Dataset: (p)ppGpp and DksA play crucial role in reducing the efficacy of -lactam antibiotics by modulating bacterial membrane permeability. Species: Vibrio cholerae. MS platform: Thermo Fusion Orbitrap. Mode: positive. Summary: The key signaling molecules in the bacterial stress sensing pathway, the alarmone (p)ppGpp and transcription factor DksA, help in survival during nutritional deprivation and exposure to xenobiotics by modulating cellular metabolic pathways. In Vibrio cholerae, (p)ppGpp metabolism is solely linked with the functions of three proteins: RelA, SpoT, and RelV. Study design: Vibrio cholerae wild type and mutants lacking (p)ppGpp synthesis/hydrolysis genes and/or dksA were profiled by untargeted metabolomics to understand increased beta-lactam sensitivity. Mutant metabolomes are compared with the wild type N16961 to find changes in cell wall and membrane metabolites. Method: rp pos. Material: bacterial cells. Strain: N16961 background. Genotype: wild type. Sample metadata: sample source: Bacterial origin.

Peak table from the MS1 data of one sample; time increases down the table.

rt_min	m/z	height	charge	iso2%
10.02	199.0941	2.7e4	-	-
10.02	229.1799	2.2e4	-	-
10.02	259.1688	2.1e4	-	-
10.02	311.1636	2.0e4	-	-
10.02	706.5019	1.7e4	-	-
10.02	107.9669	1.7e4	-	-
10.05	513.3189	5.0e4	-	-
10.05	508.3399	4.8e4	1	-
10.05	284.2277	4.5e4	-	-
10.05	535.3009	3.6e4	-	-
10.05	312.1967	3.4e4	-	-
10.05	321.2062	3.3e4	-	-
10.05	523.4205	3.0e4	-	-
10.05	131.9614	2.4e4	-	-
10.05	195.1014	2.4e4	-	-
10.05	595.9201	1.7e4	-	-
10.05	313.1778	1.7e4	-	-
10.05	257.2112	1.6e4	-	-
10.05	207.0628	1.5e4	-	-
10.05	171.1016	1.4e4	-	-
10.05	185.0806	1.4e4	-	-
10.08	297.1824	3.4e4	-	-
10.08	273.1852	3.3e4	-	-
10.08	272.2585	3.0e4	-	-
10.08	343.1878	2.4e4	-	-
10.08	573.9068	2.3e4	2	-
10.08	495.3082	2.2e4	-	-
10.08	339.2506	1.9e4	-	-
10.08	202.0331	1.8e4	-	-
10.08	289.2737	1.6e4	-	-
10.08	571.4293	1.6e4	-	-
10.08	351.0907	1.6e4	-	-
10.08	279.1932	1.5e4	-	-
10.08	133.9600	1.3e4	-	-
10.11	201.1274	4.0e4	-	-
10.11	279.2320	3.8e4	-	-
10.11	299.1980	3.3e4	-	-
10.11	269.2113	3.0e4	-	-
10.11	315.1942	2.1e4	-	-
10.11	251.2007	2.0e4	-	-
10.11	326.2123	1.5e4	-	-
10.15	259.1904	4.6e4	-	-
10.15	522.6485	3.9e4	-	-
10.15	483.2718	3.3e4	-	-
10.15	505.2537	3.1e4	-	-
10.15	551.8936	2.5e4	2	-
10.15	304.2306	2.4e4	-	-
10.15	465.2613	1.8e4	-	-
10.15	313.1991	1.3e4	-	-
10.15	465.3895	1.2e4	-	-
10.17	298.3469	4.9e4	-	-
10.17	272.2042	3.8e4	-	-
10.17	305.2114	2.1e4	-	-
10.17	109.0649	2.1e4	-	-
10.17	291.1951	1.9e4	-	-
10.17	233.0768	1.6e4	-	-
10.17	277.2648	1.1e4	-	-
10.20	353.1842	5.3e4	-	-
10.20	369.1618	4.8e4	-	-
10.20	371.1948	4.7e4	-	-
10.20	452.2772	4.3e4	-	-
10.20	261.1851	4.1e4	-	-
10.20	355.1462	3.9e4	-	-
10.20	223.0965	3.9e4	-	-
10.20	265.1772	3.7e4	-	-
10.20	529.8805	3.7e4	2	-
10.20	375.1790	3.2e4	-	-
10.20	317.2113	3.1e4	-	-
10.20	239.1406	2.9e4	-	-
10.20	371.0821	2.2e4	-	-
10.20	329.2098	2.2e4	-	-
10.20	549.4160	1.8e4	-	-
10.20	203.0855	1.5e4	-	-
10.20	157.0859	1.3e4	-	-
10.23	366.2275	5.3e4	-	-
10.23	517.2797	4.6e4	-	-
10.23	214.2165	3.6e4	-	-
10.23	225.1851	3.0e4	-	-
10.23	187.1117	2.1e4	-	-
10.23	366.3731	1.6e4	-	-
10.23	794.5179	1.5e4	-	-
10.26	631.2684	4.4e4	-	-
10.26	371.1828	4.1e4	-	-
10.26	609.2864	4.1e4	-	-
10.26	295.1878	3.2e4	-	-
10.26	507.8675	3.1e4	2	-
10.26	309.1826	2.1e4	-	-
10.26	241.1562	2.0e4	-	-
10.26	117.9893	1.4e4	-	-
10.29	417.1393	4.8e4	-	-
10.29	401.1669	4.2e4	-	-
10.29	285.1853	3.5e4	-	-
10.29	253.2164	2.8e4	-	-
10.29	335.2216	2.4e4	-	-
10.29	337.1774	2.4e4	-	-
10.29	249.1851	2.4e4	-	-
10.29	475.2972	2.4e4	-	-
10.29	415.1463	1.9e4	-	-
10.29	385.1895	1.9e4	-	-
10.29	505.3896	1.8e4	-	-
10.29	209.1900	1.8e4	-	-
10.29	510.3452	1.8e4	-	-
10.29	434.3608	1.6e4	-	-
10.29	225.2213	1.6e4	-	-
10.29	229.1410	1.2e4	-	-
10.29	215.1431	1.2e4	-	-
10.32	177.1638	5.0e4	-	-
10.32	485.8544	3.3e4	2	-
10.32	316.1942	3.1e4	-	-
10.32	389.1119	2.9e4	-	-
10.32	357.2039	2.8e4	-	-
10.32	247.2268	2.5e4	-	-
10.32	311.1980	2.4e4	-	-
10.32	411.0939	2.1e4	-	-
10.32	337.3328	1.9e4	-	-
10.32	403.0870	1.8e4	-	-
10.32	301.1802	1.3e4	-	-
10.32	593.1577	1.0e4	-	-
10.35	313.2347	5.4e4	-	-
10.35	295.2245	5.4e4	-	-
10.35	416.3736	5.3e4	-	-
10.35	408.3086	3.9e4	-	-
10.35	291.2531	2.6e4	-	-
10.35	352.3058	2.5e4	-	-
10.35	308.2796	2.2e4	-	-
10.35	442.3010	2.0e4	-	-
10.38	440.3583	5.3e4	-	-
10.38	445.3138	5.1e4	-	-
10.38	396.3321	3.8e4	-	-
10.38	702.4679	3.8e4	1	-
10.38	303.1956	3.5e4	-	-
10.38	335.2792	3.5e4	-	-
10.38	444.4049	3.1e4	-	-
10.38	463.8412	2.6e4	-	-
10.38	305.2452	2.6e4	-	-
10.38	307.2264	1.8e4	-	-
10.38	256.2352	1.7e4	-	-
10.38	320.2222	1.5e4	-	-
10.38	379.3055	1.4e4	-	-
10.38	167.0131	1.3e4	-	-
10.38	193.1199	1.3e4	-	-
10.38	174.1278	1.2e4	-	-
10.41	616.4631	5.4e4	-	-
10.41	528.4109	5.4e4	-	-
10.41	572.4369	5.3e4	-	-
10.41	660.4892	4.5e4	-	-
10.41	162.9914	4.3e4	-	-
10.41	429.7918	4.2e4	-	-
10.41	489.3399	4.1e4	-	-
10.41	533.3661	3.9e4	-	-
10.41	577.3923	3.7e4	-	-
10.41	325.1773	3.6e4	-	-
10.41	621.4184	3.1e4	-	-
10.41	704.5133	2.7e4	-	-
10.41	273.2213	2.6e4	-	-
10.41	395.2405	2.6e4	-	-
10.41	523.6565	2.4e4	-	-
10.41	665.4444	2.3e4	-	-
10.41	726.4683	1.9e4	-	-
10.41	297.1826	1.6e4	-	-
10.41	185.0809	1.4e4	-	-
10.41	88.9911	1.4e4	-	-
10.41	597.6014	1.4e4	-	-
10.41	154.1308	1.4e4	-	-
10.41	183.1380	1.2e4	-	-
10.44	277.2166	4.2e4	-	-
10.44	451.8049	4.2e4	-	-
10.44	168.9803	3.5e4	-	-
10.44	495.8313	2.6e4	-	-
10.44	625.3349	2.5e4	-	-
10.44	359.7202	2.3e4	-	-
10.44	175.1481	2.2e4	-	-
10.44	245.0507	1.9e4	-	-
10.44	123.1169	1.7e4	-	-
10.44	172.9787	1.2e4	-	-
10.47	421.3291	1.5e4	-	-
10.50	233.1900	2.0e4	-	-
10.50	339.1931	1.5e4	-	-
10.53	513.6432	4.1e4	2	-
10.53	476.2649	2.7e4	-	-
10.53	414.4305	2.7e4	-	-
10.53	471.4157	2.7e4	-	-
10.53	249.1849	1.5e4	-	-
10.53	279.1928	1.5e4	-	-
10.56	429.4052	5.3e4	-	-
10.56	521.2188	3.2e4	-	-
10.56	457.4366	3.1e4	-	-
10.56	263.2370	2.2e4	-	-
10.59	447.2507	4.6e4	-	-
10.59	257.1900	3.9e4	-	-
10.59	527.2357	3.8e4	-	-
10.59	429.1616	3.1e4	-	-
10.59	399.2051	3.0e4	-	-
10.59	431.2311	2.7e4	-	-
10.59	383.3143	1.1e4	-	-
10.62	319.2242	4.7e4	-	-
10.62	365.2648	4.5e4	-	-
10.62	372.3473	3.8e4	-	-
10.62	421.1999	3.2e4	-	-
10.62	417.2156	2.5e4	-	-
